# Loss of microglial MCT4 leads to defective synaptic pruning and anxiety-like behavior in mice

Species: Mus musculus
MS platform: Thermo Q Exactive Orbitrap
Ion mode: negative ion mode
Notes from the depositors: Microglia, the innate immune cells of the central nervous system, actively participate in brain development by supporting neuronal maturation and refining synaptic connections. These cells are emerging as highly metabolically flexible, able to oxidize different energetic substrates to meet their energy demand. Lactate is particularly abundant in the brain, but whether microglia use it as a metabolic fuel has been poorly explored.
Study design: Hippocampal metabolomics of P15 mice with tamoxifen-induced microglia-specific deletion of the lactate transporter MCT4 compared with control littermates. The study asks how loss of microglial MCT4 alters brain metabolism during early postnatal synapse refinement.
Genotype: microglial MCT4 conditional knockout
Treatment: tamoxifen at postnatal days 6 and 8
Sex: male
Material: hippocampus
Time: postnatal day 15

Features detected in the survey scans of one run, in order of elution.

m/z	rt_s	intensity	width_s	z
554.346	226	5.5e4	5	1
281.865	226	5.3e4	1	-
147.945	226	5.3e4	2	-
271.191	226	4.4e4	2	-
85.028	226	3.8e4	5	-
72.992	226	3.5e4	6	-
85.006	226	3.5e4	1	-
241.940	226	2.9e4	3	-
144.973	226	2.4e4	2	-
440.812	227	1.0e5	1	-
319.884	227	8.2e4	2	-
298.878	227	7.7e4	2	-
204.928	227	6.5e4	2	-
474.792	227	5.7e4	1	-
182.936	227	5.1e4	2	-
518.790	227	4.8e4	1	-
381.880	227	4.6e4	2	-
78.964	227	4.0e4	3	-
286.910	227	3.8e4	2	-
303.903	227	3.5e4	2	-
498.783	227	3.1e4	1	-
138.969	227	2.9e4	4	-
142.977	227	2.7e4	3	-
206.923	227	2.5e4	2	-
161.044	227	2.3e4	3	-
175.952	227	1.8e4	2	-
189.040	227	1.4e4	7	-
102.054	227	1.3e4	9	-
376.855	227	1.0e5	3	1
196.884	227	9.4e4	2	-
181.939	227	7.3e4	3	-
294.895	227	7.2e4	3	-
516.793	227	6.0e4	2	-
478.293	227	6.0e4	3	-
311.168	227	5.2e4	2	-
298.932	227	4.7e4	2	-
166.890	227	4.3e4	4	-
602.346	227	3.9e4	2	-
205.926	227	3.6e4	2	-
136.885	227	3.4e4	3	-
496.787	227	3.4e4	2	-
100.967	227	3.1e4	5	-
296.882	227	2.6e4	2	-
396.817	227	2.3e4	2	-
624.314	227	2.1e4	2	-
171.019	227	1.8e4	7	-
299.878	227	1.5e4	1	-
168.042	227	1.5e4	4	-
392.824	228	1.0e5	3	1
290.903	228	9.4e4	3	-
164.888	228	8.8e4	5	-
99.970	228	7.9e4	4	-
162.887	228	6.8e4	4	-
161.888	228	6.0e4	5	-
237.915	228	5.6e4	3	-
434.824	228	5.6e4	4	1
301.907	228	5.0e4	3	-
296.937	228	4.8e4	3	-
514.797	228	4.7e4	3	-
171.138	228	4.6e4	4	-
202.902	228	4.5e4	10	-
177.948	228	4.4e4	4	-
320.062	228	4.3e4	9	-
255.196	228	4.1e4	1	-
160.888	228	3.8e4	4	-
319.917	228	3.7e4	3	-
136.885	228	3.1e4	5	-
552.770	228	2.9e4	2	-
202.945	228	2.9e4	4	-
203.904	228	2.7e4	8	-
472.797	228	2.6e4	3	-
329.288	228	2.2e4	3	-
293.898	228	2.2e4	3	-
143.914	228	1.8e4	4	-
354.061	228	1.7e4	3	-
146.027	228	1.2e4	11	-
204.903	228	6.7e4	12	-
372.862	228	6.4e4	7	1
150.888	228	4.5e4	5	-
317.922	228	3.3e4	3	-
842.550	228	2.9e4	3	1
390.828	228	2.7e4	3	-
269.212	228	2.6e4	2	-
120.895	228	2.6e4	3	-
308.855	228	2.0e4	4	-
291.902	228	1.5e4	2	-
299.911	228	1.5e4	3	-
470.801	228	1.5e4	5	-
294.941	228	1.3e4	2	-
310.854	228	3.7e4	7	-
146.023	228	2.9e4	16	-
306.856	228	2.8e4	6	-
256.922	228	2.7e4	3	-
309.855	228	2.6e4	7	-
215.009	228	2.5e4	6	-
136.990	228	2.5e4	16	-
138.979	228	2.4e4	9	-
206.905	228	2.3e4	15	-
185.154	228	2.0e4	3	-
227.040	228	1.7e4	13	-
552.294	228	1.5e4	2	-
138.018	229	3.6e4	2	-
200.902	229	2.3e4	8	-
526.314	229	2.1e4	2	-
454.832	229	1.4e4	4	-
236.870	229	8.1e4	25	-
132.922	229	5.2e4	6	-
199.169	229	5.1e4	3	-
116.923	229	4.4e4	15	-
176.894	229	2.6e4	8	-
235.819	229	1.3e4	9	-
177.902	229	1.2e4	10	-
312.855	230	3.6e4	6	-
116.924	230	3.3e4	11	-
297.243	230	2.8e4	3	-
314.857	230	1.5e4	6	-
311.856	230	1.5e4	8	-
262.818	230	1.3e4	8	-
138.909	230	1.1e4	6	-
235.871	230	9.1e3	12	-
242.872	230	9.3e4	15	-
239.871	230	8.9e4	10	-
234.819	230	5.2e4	9	-
432.828	230	4.2e4	7	1
125.899	230	3.1e4	6	-
430.833	230	2.9e4	6	-
450.839	230	2.8e4	9	-
240.081	230	2.3e4	16	-
154.927	230	1.2e4	9	-
171.047	230	1.2e4	3	-
104.034	230	1.0e4	7	-
80.010	230	9.3e3	4	-
154.974	230	8.6e4	9	-
140.985	230	4.8e4	3	-
275.878	230	4.3e4	9	-
221.066	230	2.7e4	14	-
299.044	230	2.7e4	10	-
194.913	230	1.3e4	10	-
398.761	230	1.1e4	4	-
363.034	230	9.1e3	9	-
113.059	230	9.1e3	4	-
259.818	230	8.6e3	12	-
452.835	231	2.8e4	9	-
350.861	231	1.7e4	7	-
225.185	231	1.4e4	3	-
241.870	231	1.1e4	7	-
125.927	231	1.1e4	8	-
145.031	231	8.8e3	7	-
213.185	231	1.5e4	5	-
200.858	231	1.2e4	7	-
451.839	231	1.1e4	9	-
431.832	231	8.3e3	5	-
162.099	231	6.9e3	10	-
236.887	232	1.0e4	6	-
374.805	232	2.6e4	8	-
215.859	232	1.8e4	12	-
135.898	232	1.2e4	6	-
234.913	232	1.0e4	8	-
112.954	232	9.0e3	21	-
343.797	232	8.1e3	2	-
254.900	232	1.0e5	10	-
218.851	232	6.7e4	17	-
372.808	232	5.8e4	12	-
317.779	232	4.0e4	12	-
240.076	232	3.9e4	12	-
293.836	232	2.3e4	8	-
288.929	232	2.2e4	18	-
241.217	232	1.8e4	11	-
136.963	232	1.8e4	5	-
252.924	232	1.6e4	6	-
452.781	232	1.5e4	6	-
184.984	232	1.4e4	9	-
318.777	232	1.3e4	13	-
317.837	232	1.2e4	10	-
260.817	232	1.1e4	10	-
176.942	232	1.1e4	12	-
419.987	232	9.5e3	6	-
80.973	232	8.4e3	10	-
117.931	232	7.7e3	11	-
200.942	232	6.7e3	11	-
178.883	233	4.9e4	10	-
377.013	233	2.0e4	5	-
394.755	233	1.9e4	10	-
426.022	233	1.7e4	11	-
255.900	233	1.4e4	10	-
332.877	233	1.1e4	9	-
322.839	233	1.0e4	7	-
319.837	233	8.2e3	9	-
228.204	233	7.5e3	2	-
193.910	233	6.7e3	9	-
346.055	233	7.9e4	12	1
320.836	233	1.7e4	9	-
93.000	233	1.2e4	14	-
318.836	233	1.1e4	12	-
239.936	233	1.1e4	10	-
219.851	233	9.4e3	11	-
178.890	233	8.7e3	10	-
261.025	233	7.7e3	12	-
252.905	233	7.5e3	6	-
146.045	234	9.1e4	26	1
297.827	234	3.3e4	13	-
454.776	234	2.8e4	8	1
303.083	234	2.7e4	10	-
323.028	234	2.3e4	13	-
276.820	234	2.3e4	12	-
254.913	234	2.0e4	8	-
236.816	234	2.0e4	8	-
147.029	234	1.5e4	15	-
110.984	234	1.3e4	9	-
236.861	234	1.3e4	14	-
298.825	234	1.3e4	11	-
314.838	234	1.2e4	9	-
237.098	234	9.6e3	5	-
244.861	234	9.4e3	10	-
375.804	234	8.9e3	5	-
242.866	234	7.7e3	9	-
137.939	234	8.6e4	8	-
171.005	234	6.2e4	13	-
156.000	234	4.7e4	34	-
259.022	234	4.6e4	12	-
227.201	234	4.6e4	8	-
197.894	234	3.9e4	11	-
362.050	234	3.7e4	12	-
241.074	234	3.6e4	14	-
98.972	234	2.4e4	10	-
125.899	234	2.3e4	6	-
229.011	234	2.3e4	12	-
376.800	234	2.1e4	12	1
314.784	234	1.7e4	12	-
319.043	234	1.5e4	7	-
180.899	234	1.5e4	11	-
234.941	234	1.3e4	12	-
232.939	234	1.3e4	12	-
239.860	234	1.1e4	13	-
227.004	234	9.6e3	5	-
158.924	234	8.8e3	11	-
376.029	234	8.5e3	5	-
270.931	234	7.9e3	12	-
446.964	234	7.2e3	6	-
200.850	234	6.6e3	10	-
238.859	234	6.6e3	14	-
134.936	234	6.3e3	3	-
191.019	234	7.7e4	12	-
176.935	234	6.9e4	10	-
242.859	234	1.7e4	15	-
216.842	234	8.3e3	12	-
302.826	234	6.4e3	8	-
134.889	235	4.6e4	6	-
132.945	235	2.2e4	8	-
240.858	235	1.3e4	14	-
237.988	235	1.2e4	10	-
322.044	235	9.2e3	11	-
130.956	235	8.5e3	11	-
395.756	235	7.8e3	10	-
278.809	235	4.7e3	3	-
274.872	235	9.6e4	10	-
194.945	235	6.7e4	10	-
373.808	235	1.8e4	12	-
136.941	235	5.9e3	3	-
297.820	236	3.6e4	9	-
275.871	236	1.6e4	9	-
316.836	236	6.2e3	11	-
199.850	236	2.3e4	17	-
374.796	236	1.9e4	7	-
218.857	236	1.3e4	17	-
136.963	236	1.3e4	5	-
241.059	236	6.6e3	16	-
175.945	237	1.4e4	17	-
134.942	237	8.2e3	10	-
298.818	237	6.9e3	7	-
119.923	237	4.6e3	4	-
96.971	237	1.6e4	4	-
306.076	237	9.2e3	8	-
216.864	237	7.8e3	8	-
338.066	237	6.0e3	4	-
216.928	237	1.6e4	14	-
300.101	237	1.0e4	4	-
241.860	237	8.9e3	12	-
216.861	238	9.1e3	8	-
217.988	238	7.9e3	18	-
306.939	239	5.9e3	3	-
132.029	239	4.1e4	24	-
214.921	239	5.3e3	3	-
306.990	239	5.1e3	6	-
350.882	239	4.7e3	10	-
173.081	239	4.6e3	29	-
301.907	239	4.6e3	4	-
210.929	239	3.8e3	2	-
97.974	240	8.6e3	8	-
177.039	240	7.8e3	13	-
145.061	240	4.4e3	4	-
304.989	240	3.9e3	3	-
144.976	240	1.7e4	10	-
119.060	240	8.7e3	31	-
153.021	240	3.6e3	3	-
274.966	241	6.6e3	14	-
145.086	241	4.8e3	19	-
145.031	241	4.7e3	4	-
175.952	241	3.7e3	5	-
394.867	241	3.6e3	3	-
311.013	242	4.6e3	8	-
277.820	242	4.4e3	3	-
78.965	242	5.0e3	10	-
216.944	242	3.8e3	3	-
353.882	243	6.9e3	8	-
292.890	243	6.0e3	11	-
194.917	243	5.3e3	6	-
119.923	243	4.6e3	8	-
162.018	243	4.4e3	16	-
226.995	243	3.5e3	4	-
201.948	243	3.4e3	7	-
273.966	244	5.9e4	18	-
244.939	244	2.6e4	19	-
156.958	244	9.6e3	18	-
356.881	244	8.6e3	14	-
85.006	244	5.9e3	9	-
197.909	244	4.2e3	8	-
233.154	244	4.0e3	4	-
271.971	244	3.9e3	5	-
332.802	244	3.9e3	10	-
354.881	244	6.1e3	10	-
93.027	245	3.6e3	6	-
335.797	245	1.1e4	8	-
338.066	245	3.5e3	4	-
338.794	246	1.0e5	10	-
142.977	246	5.4e3	8	-
370.867	246	4.4e3	5	-
125.059	246	3.2e3	3	-
109.039	246	9.7e4	15	-
94.976	247	1.4e4	13	-
337.796	247	9.0e4	11	-
334.797	247	7.6e4	12	-
339.796	247	6.4e4	11	-
342.798	247	4.7e4	11	-
336.795	247	4.4e4	15	-
341.795	247	2.3e4	12	-
400.762	247	1.7e4	7	-
194.896	247	1.2e4	11	-
398.761	247	1.0e4	8	-
397.762	247	1.0e4	7	-
193.910	247	5.8e3	11	-
319.918	247	5.5e3	6	-
299.911	247	4.9e3	5	-
190.887	247	4.6e3	25	-
107.035	248	2.4e4	14	-
145.051	248	1.3e4	17	-
399.762	248	7.9e3	7	-
147.066	248	7.2e3	20	-
146.071	248	6.9e3	20	-
144.055	248	6.4e3	26	-
402.763	248	5.3e3	6	-
145.061	248	3.5e3	7	-
157.051	248	7.4e3	11	-
396.761	248	7.1e3	6	-
394.764	248	6.8e3	5	-
256.236	248	3.6e3	3	-
158.897	248	3.3e3	6	-
162.099	248	3.1e3	4	-
172.949	248	2.8e3	6	-
210.930	249	7.1e3	8	-
290.893	249	6.2e3	9	-
212.925	249	5.8e3	11	-
171.066	249	5.6e3	20	-
134.071	249	5.0e3	15	-
318.847	249	4.4e3	4	-
235.871	249	5.6e3	9	-
173.045	249	3.6e3	5	-
243.872	249	3.4e3	5	-
235.953	250	6.1e3	5	-
151.039	250	3.3e3	6	-
132.055	251	2.9e4	21	-
273.883	251	2.8e4	25	-
130.040	251	2.5e4	26	-
133.051	251	1.1e4	33	-
108.055	251	8.0e3	21	-
270.888	251	7.7e3	24	-
351.860	251	4.0e3	3	-
136.039	251	4.0e3	58	-
107.037	251	4.0e3	13	-
198.917	251	3.4e3	3	-
136.961	251	1.4e4	13	-
158.949	251	7.5e3	28	-
300.912	251	4.9e3	14	-
199.133	251	3.6e3	13	-
126.018	251	3.0e3	4	-
121.050	252	9.1e3	19	-
189.077	252	4.9e3	10	-
125.059	252	3.8e3	4	-
181.008	253	3.9e4	7	-
228.931	253	1.9e4	7	-
206.897	253	8.5e3	6	-
177.982	253	8.1e3	13	-
200.910	253	7.6e3	13	-
256.957	253	6.6e3	14	-
180.951	253	5.4e3	9	-
276.991	253	5.3e3	7	-
282.957	253	4.6e3	6	-
183.875	253	3.7e3	7	-
130.094	253	3.5e3	4	-
166.992	253	5.2e4	7	-
